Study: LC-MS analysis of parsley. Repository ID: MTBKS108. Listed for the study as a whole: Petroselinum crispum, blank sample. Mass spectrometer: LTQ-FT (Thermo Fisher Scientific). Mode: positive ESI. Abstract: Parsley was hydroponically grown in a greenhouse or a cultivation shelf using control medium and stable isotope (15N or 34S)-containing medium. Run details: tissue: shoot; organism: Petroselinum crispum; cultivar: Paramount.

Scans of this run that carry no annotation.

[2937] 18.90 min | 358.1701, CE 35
VS, 60-100%: 295.1964, 296.0435, 341.8140
S, 25-60%: 258.9282, 259.9111, 340.2960, 341.0117
M, 5-25%: 179.0240, 208.7556, 313.0214

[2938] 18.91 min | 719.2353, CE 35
VS, 60-100%: 328.3586, 549.8127, 587.1372, 662.1978
S, 25-60%: 269.1490

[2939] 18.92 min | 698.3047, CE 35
VS, 60-100%: 530.2689
S, 25-60%: 360.3416, 469.7176, 682.8387
M, 5-25%: 344.1626, 433.7497, 533.8768, 622.1830, 681.9079

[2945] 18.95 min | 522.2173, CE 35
VS, 60-100%: 182.0469
M, 5-25%: 165.0167

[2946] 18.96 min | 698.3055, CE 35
VS, 60-100%: 525.9231, 566.2737
S, 25-60%: 253.2179, 526.6609, 528.2921, 607.1215, 678.1194, 680.6292
M, 5-25%: 341.8455, 568.9349

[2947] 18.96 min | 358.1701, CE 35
VS, 60-100%: 324.9883, 342.9859
S, 25-60%: 342.2716
M, 5-25%: 289.1517, 294.1750, 296.0392, 297.0613, 306.7957, 324.2578, 341.2617

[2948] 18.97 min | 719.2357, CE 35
VS, 60-100%: 439.1862, 601.0866, 623.4476, 653.8365, 703.5158

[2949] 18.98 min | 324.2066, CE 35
VS, 60-100%: 268.1684

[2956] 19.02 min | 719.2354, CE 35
VS, 60-100%: 547.6265, 584.6913
S, 25-60%: 291.0100, 365.2158, 475.4324

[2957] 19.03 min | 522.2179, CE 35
VS, 60-100%: 182.0695
M, 5-25%: 164.9725

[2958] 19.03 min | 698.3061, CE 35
VS, 60-100%: 609.9922
S, 25-60%: 281.3300, 567.1140, 606.0170
M, 5-25%: 505.1633, 507.5156, 564.0466, 600.2100

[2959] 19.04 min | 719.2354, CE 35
VS, 60-100%: 358.3115, 450.8521, 564.9006

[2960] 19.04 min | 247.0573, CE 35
VS, 60-100%: 229.1694
S, 25-60%: 200.9518, 232.0954
M, 5-25%: 141.0478, 158.9473, 183.0126, 187.0832, 210.9648, 217.0114, 219.2541

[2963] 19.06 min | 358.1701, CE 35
VS, 60-100%: 294.9290
S, 25-60%: 258.8908, 340.8638
M, 5-25%: 115.0065, 208.7923, 258.0436, 294.1522, 340.1078

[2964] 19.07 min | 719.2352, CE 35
VS, 60-100%: 363.2502, 380.8975, 549.2792, 573.4923, 587.4258
S, 25-60%: 492.7428, 585.1981, 628.8906
M, 5-25%: 377.9606

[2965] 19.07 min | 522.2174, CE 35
VS, 60-100%: 182.0039
M, 5-25%: 165.0507
W, 0-5%: 314.0550

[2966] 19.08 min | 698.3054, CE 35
VS, 60-100%: 652.6888
S, 25-60%: 523.3693, 568.4692
M, 5-25%: 428.7866, 564.9769, 660.7947

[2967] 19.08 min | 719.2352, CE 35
VS, 60-100%: 588.4841, 676.3737
S, 25-60%: 358.3112, 606.4567
M, 5-25%: 424.0527

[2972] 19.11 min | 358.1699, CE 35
VS, 60-100%: 294.9466
S, 25-60%: 258.8309, 340.7783
M, 5-25%: 115.0010, 208.9470, 258.2286, 294.2562, 339.9668

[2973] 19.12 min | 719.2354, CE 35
VS, 60-100%: 627.6057
S, 25-60%: 555.6271, 700.7580
M, 5-25%: 463.2605, 673.1710

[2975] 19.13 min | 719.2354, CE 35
VS, 60-100%: 359.2319, 622.0460, 654.0746
S, 25-60%: 399.3763, 559.3403, 571.2191, 600.3302, 630.9785
M, 5-25%: 542.6573

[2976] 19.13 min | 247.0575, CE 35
VS, 60-100%: 229.1272
S, 25-60%: 200.9111, 232.0633
M, 5-25%: 159.0330, 187.1346, 205.1515, 211.1173, 217.1245, 219.0285, 228.0361

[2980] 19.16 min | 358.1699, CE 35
VS, 60-100%: 294.9344
S, 25-60%: 258.7705, 340.7339
M, 5-25%: 114.9216, 209.0188, 294.2426, 339.9203
W, 0-5%: 257.8084

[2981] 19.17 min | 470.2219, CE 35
VS, 60-100%: 424.1039
M, 5-25%: 275.9703, 335.8884, 378.1281
W, 0-5%: 360.0632

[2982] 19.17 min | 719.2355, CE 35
VS, 60-100%: 504.0220
S, 25-60%: 451.2910, 490.2312, 549.3900, 586.3466, 612.0270, 662.2335, 674.0439, 701.4504
M, 5-25%: 558.3665

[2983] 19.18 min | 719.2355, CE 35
VS, 60-100%: 359.0972, 521.4559, 529.4323, 588.1468, 616.9584, 669.5038
M, 5-25%: 558.2935

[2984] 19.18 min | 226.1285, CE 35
VS, 60-100%: 208.8761
S, 25-60%: 208.1896
M, 5-25%: 162.9230

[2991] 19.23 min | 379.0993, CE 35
VS, 60-100%: 181.0518, 247.1643, 333.2038, 361.1119
S, 25-60%: 130.0583, 216.8715, 288.9174, 290.2167, 318.9757, 330.9716

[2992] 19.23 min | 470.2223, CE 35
VS, 60-100%: 424.0768
M, 5-25%: 275.9819, 335.9484, 360.1594, 378.1080, 387.9106

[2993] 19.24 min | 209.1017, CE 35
VS, 60-100%: 162.9267
S, 25-60%: 191.0345
M, 5-25%: 145.0087, 167.0720, 167.9054, 181.1828
W, 0-5%: 192.9625

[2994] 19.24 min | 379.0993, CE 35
VS, 60-100%: 363.0887
S, 25-60%: 200.9913, 319.0473, 362.3172
M, 5-25%: 219.0699, 284.1652, 290.9957, 335.1750, 336.9727, 345.0903

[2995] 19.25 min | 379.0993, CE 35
VS, 60-100%: 178.9516, 247.1440, 336.1615, 361.1808
S, 25-60%: 230.9455, 231.8860, 305.1082, 306.1849, 334.1498, 362.1341

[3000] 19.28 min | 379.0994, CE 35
VS, 60-100%: 360.9137
S, 25-60%: 181.0757, 332.9495
M, 5-25%: 235.2630, 272.0470, 277.0998, 289.1321, 332.3103, 342.9442, 359.4110

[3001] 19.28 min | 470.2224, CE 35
VS, 60-100%: 424.0983
M, 5-25%: 276.0555, 360.0397, 378.0921
W, 0-5%: 335.9095

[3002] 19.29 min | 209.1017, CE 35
VS, 60-100%: 162.8656
S, 25-60%: 190.9998
M, 5-25%: 145.0592, 166.9895, 167.8943, 181.0358, 192.9321

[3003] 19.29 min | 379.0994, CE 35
VS, 60-100%: 363.1560
S, 25-60%: 200.9842, 219.0534
M, 5-25%: 246.9518, 291.0846, 319.2167, 334.1777, 337.0533, 345.0461, 362.2538

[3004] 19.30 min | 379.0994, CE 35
VS, 60-100%: 230.9100, 336.1060, 361.1302
S, 25-60%: 247.1621, 362.1484
M, 5-25%: 214.0465, 250.9936, 319.3329, 334.0686, 335.1617

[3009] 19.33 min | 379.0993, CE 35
VS, 60-100%: 181.0884, 231.1648, 247.1085, 361.1401
S, 25-60%: 249.0653, 265.1602, 288.9810, 322.0279, 332.9848, 369.3980

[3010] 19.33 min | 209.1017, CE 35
VS, 60-100%: 162.9343
S, 25-60%: 191.0743
M, 5-25%: 144.9661, 168.0148, 181.0037
W, 0-5%: 148.9725, 193.0414

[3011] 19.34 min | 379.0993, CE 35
VS, 60-100%: 363.0676
S, 25-60%: 200.9339, 219.0749, 345.0498
M, 5-25%: 247.2859, 290.9788, 319.0381, 335.1226, 337.1225, 362.1803

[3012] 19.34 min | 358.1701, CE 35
VS, 60-100%: 324.8275, 342.8460
M, 5-25%: 198.0091, 289.0170, 294.2521, 295.7977, 296.9501, 306.7891, 324.1980, 341.8282

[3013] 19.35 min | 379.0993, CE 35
VS, 60-100%: 247.1149, 335.9509
S, 25-60%: 333.4049, 350.0113, 361.2245
M, 5-25%: 248.0350, 277.0180, 303.2411, 334.0641, 362.2697

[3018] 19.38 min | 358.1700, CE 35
VS, 60-100%: 324.7830
S, 25-60%: 343.0013
M, 5-25%: 271.1566, 288.8621, 294.1197, 295.7404, 297.0831, 306.8670, 341.7439, 342.3516

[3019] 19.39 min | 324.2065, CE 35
VS, 60-100%: 268.1596

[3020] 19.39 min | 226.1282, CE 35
VS, 60-100%: 208.8627
M, 5-25%: 162.8956, 180.0208, 208.1096

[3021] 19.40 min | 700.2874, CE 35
VS, 60-100%: 530.1652
S, 25-60%: 228.1737, 510.1819, 511.3926, 632.7571, 654.0772
M, 5-25%: 447.8876, 532.3212, 576.1657, 679.9739

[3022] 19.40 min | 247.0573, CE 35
VS, 60-100%: 228.9642
S, 25-60%: 200.9047, 232.0666
M, 5-25%: 155.9774, 158.9483, 173.0247, 175.0779, 204.9978, 216.9856, 219.0080

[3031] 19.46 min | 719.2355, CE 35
VS, 60-100%: 330.0709, 587.3385, 629.2625
S, 25-60%: 673.0793, 701.0726
M, 5-25%: 252.8812, 361.2026, 395.0346, 493.2303

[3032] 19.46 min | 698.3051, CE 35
VS, 60-100%: 564.1084, 569.5760, 680.1863
S, 25-60%: 379.3853, 446.4001, 493.7950, 649.1812, 651.8793
M, 5-25%: 567.0663

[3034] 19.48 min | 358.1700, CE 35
VS, 60-100%: 324.8672
S, 25-60%: 342.8756
M, 5-25%: 163.0259, 289.0351, 294.0697, 296.8899, 306.8690, 323.8873, 341.3134, 342.2256

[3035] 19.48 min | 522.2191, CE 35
VS, 60-100%: 181.9641
M, 5-25%: 165.0323, 324.9681, 342.1693, 343.2018

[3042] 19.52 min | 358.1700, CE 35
VS, 60-100%: 295.1069
S, 25-60%: 340.7326
M, 5-25%: 114.9931, 208.9682, 339.8334

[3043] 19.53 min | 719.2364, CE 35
VS, 60-100%: 540.3503, 585.3822, 683.4625, 701.2196
S, 25-60%: 557.2245, 583.0638

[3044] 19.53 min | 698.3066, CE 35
VS, 60-100%: 583.5394, 630.9877
S, 25-60%: 670.2917
M, 5-25%: 461.7936, 566.1192, 680.2076

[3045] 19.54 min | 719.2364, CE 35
VS, 60-100%: 558.5092
S, 25-60%: 471.3326, 530.0906, 631.9673
M, 5-25%: 622.0176

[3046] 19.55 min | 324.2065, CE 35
VS, 60-100%: 268.1654

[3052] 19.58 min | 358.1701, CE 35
VS, 60-100%: 294.9976
S, 25-60%: 340.7447
M, 5-25%: 114.9665, 208.8074, 258.2948, 258.9958, 294.0782, 339.8112

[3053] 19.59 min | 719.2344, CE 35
VS, 60-100%: 491.0406, 546.1757

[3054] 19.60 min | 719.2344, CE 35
VS, 60-100%: 359.9095, 417.3980, 440.7187, 586.3085
S, 25-60%: 479.1303, 558.4672, 603.6844
M, 5-25%: 683.8118

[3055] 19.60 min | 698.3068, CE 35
VS, 60-100%: 552.5498, 580.1414
S, 25-60%: 259.1691, 635.7724
M, 5-25%: 269.0469, 551.6304, 566.9838, 582.0457

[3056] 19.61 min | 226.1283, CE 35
VS, 60-100%: 162.8272
S, 25-60%: 180.0804
M, 5-25%: 138.1060, 185.0343, 190.2068, 198.0960, 209.9315
W, 0-5%: 148.0557, 152.0649, 212.0230

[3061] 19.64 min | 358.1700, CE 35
VS, 60-100%: 295.0876
S, 25-60%: 258.8951, 340.7087
M, 5-25%: 114.9840, 208.9452, 257.9570, 339.9816
W, 0-5%: 178.9486, 339.1688

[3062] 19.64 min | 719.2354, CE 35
VS, 60-100%: 379.2324, 396.2535, 674.2703
S, 25-60%: 385.2728, 395.3183, 539.8646, 567.8166, 652.9054

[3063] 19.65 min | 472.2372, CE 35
VS, 60-100%: 264.1053, 367.9795
S, 25-60%: 395.0230, 425.4051, 426.2228
M, 5-25%: 258.7547, 294.8747, 324.1137, 345.1122, 454.0780

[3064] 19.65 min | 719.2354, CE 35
VS, 60-100%: 539.7471, 654.2508, 685.3237
S, 25-60%: 313.0903, 586.9678, 663.0180

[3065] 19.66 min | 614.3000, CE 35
VS, 60-100%: 406.4659, 437.9341, 444.1921
S, 25-60%: 402.2118, 404.8547

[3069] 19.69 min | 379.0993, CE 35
VS, 60-100%: 360.3056, 361.0359
S, 25-60%: 247.0454, 333.2494, 333.9490
M, 5-25%: 180.9714, 231.0258, 254.7601, 263.2114, 332.1788

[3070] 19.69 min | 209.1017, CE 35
VS, 60-100%: 162.8904
S, 25-60%: 191.0501
M, 5-25%: 144.9317, 153.0191, 167.1077, 168.0411, 181.0929

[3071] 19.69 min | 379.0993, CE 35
VS, 60-100%: 362.9877
S, 25-60%: 201.0805, 219.0812, 290.8687, 345.0146
M, 5-25%: 248.8875, 319.2473, 321.0630, 334.0132, 335.0451

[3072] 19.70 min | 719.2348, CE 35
VS, 60-100%: 397.0862, 499.0639
S, 25-60%: 321.3439, 525.3093, 702.2574

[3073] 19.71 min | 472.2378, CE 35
VS, 60-100%: 368.0051, 426.1124
S, 25-60%: 264.0552, 395.1476
M, 5-25%: 295.0132, 302.2848, 324.0250, 368.7910, 425.2948, 456.8362

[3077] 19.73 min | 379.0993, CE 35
VS, 60-100%: 361.0741
S, 25-60%: 137.1456, 181.0182, 247.0569, 277.2179, 288.1315, 333.2168
M, 5-25%: 334.1714, 348.7574, 350.9517

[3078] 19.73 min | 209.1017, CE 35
VS, 60-100%: 162.8964
S, 25-60%: 191.1209
M, 5-25%: 144.9876, 166.9136, 181.0721
W, 0-5%: 152.9974, 192.9482

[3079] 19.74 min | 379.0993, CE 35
VS, 60-100%: 363.1578
S, 25-60%: 200.9892, 218.9761, 319.1489, 345.0484
M, 5-25%: 248.9503, 290.8353, 320.9869, 335.0928, 362.2947

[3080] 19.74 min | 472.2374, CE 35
VS, 60-100%: 367.8960, 426.1389
S, 25-60%: 264.1725
M, 5-25%: 336.1779, 394.3274, 395.4229, 404.8710, 424.0493, 425.0321, 454.0715

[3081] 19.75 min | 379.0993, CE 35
VS, 60-100%: 336.0283
S, 25-60%: 334.0530, 362.3816
M, 5-25%: 179.1967, 232.0475, 248.2772, 284.1570, 316.1749, 320.2812, 350.3296

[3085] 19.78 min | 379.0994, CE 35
VS, 60-100%: 361.3374
S, 25-60%: 181.1023, 247.0049, 317.1562, 334.0446, 360.4298
M, 5-25%: 262.9887, 287.7356, 307.1471, 354.7737

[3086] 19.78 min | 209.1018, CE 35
VS, 60-100%: 162.9225
S, 25-60%: 191.0809
M, 5-25%: 144.8928, 153.0933, 167.0419, 167.9647, 181.1132, 192.9561
W, 0-5%: 176.9630, 179.0387

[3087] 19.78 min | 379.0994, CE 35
VS, 60-100%: 363.1491
S, 25-60%: 201.0036, 218.9872, 344.8851
M, 5-25%: 247.1619, 249.0634, 290.9331, 319.0096, 321.0562, 335.0145

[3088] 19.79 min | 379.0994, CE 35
VS, 60-100%: 336.1208
S, 25-60%: 233.0637, 242.9372, 334.0150, 362.2876
M, 5-25%: 247.1237, 248.1850, 251.0450, 319.8867, 361.1607

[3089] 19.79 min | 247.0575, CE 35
VS, 60-100%: 229.0452
S, 25-60%: 201.0484, 232.0478
M, 5-25%: 156.0286, 174.9852, 186.9905, 204.9242, 211.1593, 219.0463, 228.2507

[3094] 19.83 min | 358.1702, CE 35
VS, 60-100%: 324.9423, 342.8404
M, 5-25%: 126.9897, 144.9657, 198.0739, 288.8985, 297.1257, 306.7369, 324.0492, 342.1872

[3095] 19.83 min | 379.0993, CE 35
VS, 60-100%: 335.9683
S, 25-60%: 278.0139, 320.3489, 361.2309, 362.0346
M, 5-25%: 178.8638, 182.1024, 291.2028, 312.9861, 365.0458

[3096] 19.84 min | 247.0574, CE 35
VS, 60-100%: 229.0112
M, 5-25%: 184.8247, 187.0664, 201.0627, 204.9993, 219.0283, 228.0966, 232.0735
W, 0-5%: 157.0762, 230.1807

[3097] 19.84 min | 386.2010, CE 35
VS, 60-100%: 368.1451
S, 25-60%: 215.2024, 258.9096, 281.9261, 282.6962, 314.2335, 340.0536, 366.0896
M, 5-25%: 144.8848, 342.2579

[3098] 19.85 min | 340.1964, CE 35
VS, 60-100%: 131.9674, 236.0180
S, 25-60%: 317.1095, 322.0427
M, 5-25%: 144.9268, 162.8634, 294.1600, 296.1018, 297.1899, 323.1613

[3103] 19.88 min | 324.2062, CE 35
VS, 60-100%: 268.1585

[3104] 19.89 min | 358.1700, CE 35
VS, 60-100%: 324.9706, 342.9919
S, 25-60%: 324.3021, 342.1803
M, 5-25%: 276.7433, 289.0783, 294.3383, 297.0546, 306.7473, 337.1861

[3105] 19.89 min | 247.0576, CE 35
VS, 60-100%: 229.1146
S, 25-60%: 232.0095
M, 5-25%: 159.0906, 169.0616, 191.0850, 201.0486, 205.2455, 211.0478, 219.0402, 228.1178

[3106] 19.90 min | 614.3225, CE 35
VS, 60-100%: 229.1289, 290.1486, 443.9437
S, 25-60%: 435.1008, 435.9456, 480.0104
M, 5-25%: 306.8183, 317.9220, 502.1846, 596.1254

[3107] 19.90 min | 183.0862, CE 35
VS, 60-100%: 164.9757
S, 25-60%: 141.9174, 146.9475
M, 5-25%: 129.0411, 141.1052, 166.0172
W, 0-5%: 99.0336, 111.0240

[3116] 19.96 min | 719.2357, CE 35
VS, 60-100%: 563.7927, 587.3613, 638.1638
M, 5-25%: 361.0286

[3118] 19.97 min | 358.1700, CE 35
VS, 60-100%: 325.0139, 342.7821
S, 25-60%: 324.3315
M, 5-25%: 198.1172, 258.2615, 288.8958, 294.2859, 296.9489, 306.7420, 341.6533

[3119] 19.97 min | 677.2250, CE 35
VS, 60-100%: 466.9465, 497.2619, 543.2512
S, 25-60%: 354.4401, 495.1865, 544.1699

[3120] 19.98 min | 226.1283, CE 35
VS, 60-100%: 208.8737
S, 25-60%: 208.1891
M, 5-25%: 163.0715, 180.0419

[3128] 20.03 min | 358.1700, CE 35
VS, 60-100%: 295.0079
S, 25-60%: 258.8439, 340.7182
M, 5-25%: 114.8961, 208.9236, 258.2134, 294.2128
W, 0-5%: 339.3818

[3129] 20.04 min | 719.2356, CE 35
VS, 60-100%: 584.9489
S, 25-60%: 652.0179
M, 5-25%: 343.0255, 377.0326, 404.9744, 498.6877, 539.2066, 557.1022

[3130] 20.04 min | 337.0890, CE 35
VS, 60-100%: 175.0234, 319.1081
S, 25-60%: 291.1312, 318.0754
M, 5-25%: 217.1781, 247.0883, 263.2123, 268.2086, 293.0342, 301.2392

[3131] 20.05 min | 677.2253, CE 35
VS, 60-100%: 423.0742, 515.5380, 630.8932
S, 25-60%: 395.2736, 461.3657, 464.8508, 495.2535, 505.0522, 560.1005, 659.2835

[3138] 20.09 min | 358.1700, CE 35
VS, 60-100%: 294.8297
S, 25-60%: 258.8619, 340.7491
M, 5-25%: 114.9448, 208.9392, 340.0348
W, 0-5%: 257.9891

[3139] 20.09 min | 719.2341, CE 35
VS, 60-100%: 570.4951, 584.9211, 701.4163, 703.3635
S, 25-60%: 527.3391
M, 5-25%: 343.1317, 379.0454, 511.1503, 621.1847, 657.2452

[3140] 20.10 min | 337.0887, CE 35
VS, 60-100%: 319.0053
S, 25-60%: 174.9929, 276.9011, 291.2059
M, 5-25%: 173.8562, 217.1083, 246.9976, 266.2789, 288.8494, 293.0675

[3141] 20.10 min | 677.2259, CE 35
VS, 60-100%: 497.2726, 615.2852, 641.2449, 659.1223
S, 25-60%: 246.9335, 313.2444, 365.1242, 437.4660, 479.9661, 605.0351

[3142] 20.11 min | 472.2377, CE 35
VS, 60-100%: 264.1911, 368.0959, 426.0975
S, 25-60%: 340.0229, 379.9698, 454.2437
M, 5-25%: 295.0312, 319.3892, 324.0656, 382.0519

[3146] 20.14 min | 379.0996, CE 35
VS, 60-100%: 247.1211, 361.1501
S, 25-60%: 277.1166, 289.0319, 331.9980, 332.9637, 360.3553
M, 5-25%: 208.9613, 215.1126, 343.0624

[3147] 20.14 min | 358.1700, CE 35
VS, 60-100%: 294.8427
S, 25-60%: 258.8093, 340.9073
M, 5-25%: 114.9575, 208.7667, 340.2131
W, 0-5%: 257.9414

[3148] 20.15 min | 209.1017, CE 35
VS, 60-100%: 162.8825
S, 25-60%: 190.9823
M, 5-25%: 144.9765, 148.8955, 167.0399, 181.0444, 192.9412, 200.2125

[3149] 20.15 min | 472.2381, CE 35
VS, 60-100%: 264.0879, 367.9802, 426.1591
S, 25-60%: 294.9991, 425.2338
M, 5-25%: 258.9039, 302.2440, 322.2518, 336.2263, 338.2166

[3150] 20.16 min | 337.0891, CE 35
VS, 60-100%: 319.0204
S, 25-60%: 291.1376, 293.0926
M, 5-25%: 214.2217, 263.0743, 275.1282, 277.0281, 279.0963, 307.0387, 320.0615

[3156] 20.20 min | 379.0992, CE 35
VS, 60-100%: 361.1078
S, 25-60%: 247.0887, 274.9584, 289.0441, 319.1810, 332.0441, 333.0848, 334.1817, 335.2542, 360.0626

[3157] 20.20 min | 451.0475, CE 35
VS, 60-100%: 391.0982
S, 25-60%: 244.9844, 432.9756
M, 5-25%: 182.1364, 288.9450, 301.0814, 318.2445, 347.1174, 353.1409, 361.1900

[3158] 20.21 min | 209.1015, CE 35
VS, 60-100%: 162.9111, 191.0131
M, 5-25%: 144.9512, 167.1415, 181.0487, 193.0647, 200.0003
W, 0-5%: 135.0573, 153.0713

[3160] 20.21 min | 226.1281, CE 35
VS, 60-100%: 208.2138, 208.8978
M, 5-25%: 162.9524, 180.0323
W, 0-5%: 210.1281

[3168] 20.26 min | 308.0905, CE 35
VS, 60-100%: 178.9708
S, 25-60%: 161.9260
M, 5-25%: 233.0219, 290.0787

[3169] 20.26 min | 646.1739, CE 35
VS, 60-100%: 323.2802, 455.3024
S, 25-60%: 308.0361, 477.3902, 513.0790
M, 5-25%: 324.2494, 445.0450, 453.0575, 470.1312, 493.2299

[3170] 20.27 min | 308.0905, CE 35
VS, 60-100%: 178.9603
S, 25-60%: 180.0174
M, 5-25%: 161.9397, 163.0388, 233.0179, 234.0692, 291.0852

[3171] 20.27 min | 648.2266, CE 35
VS, 60-100%: 278.2534, 289.1801, 425.3251, 430.3603, 484.3295, 515.4555, 516.3089, 519.0044, 612.4039, 629.6599

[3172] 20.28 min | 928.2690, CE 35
VS, 60-100%: 308.1649
M, 5-25%: 626.5861, 659.2291, 807.3669, 891.5775
W, 0-5%: 628.9585
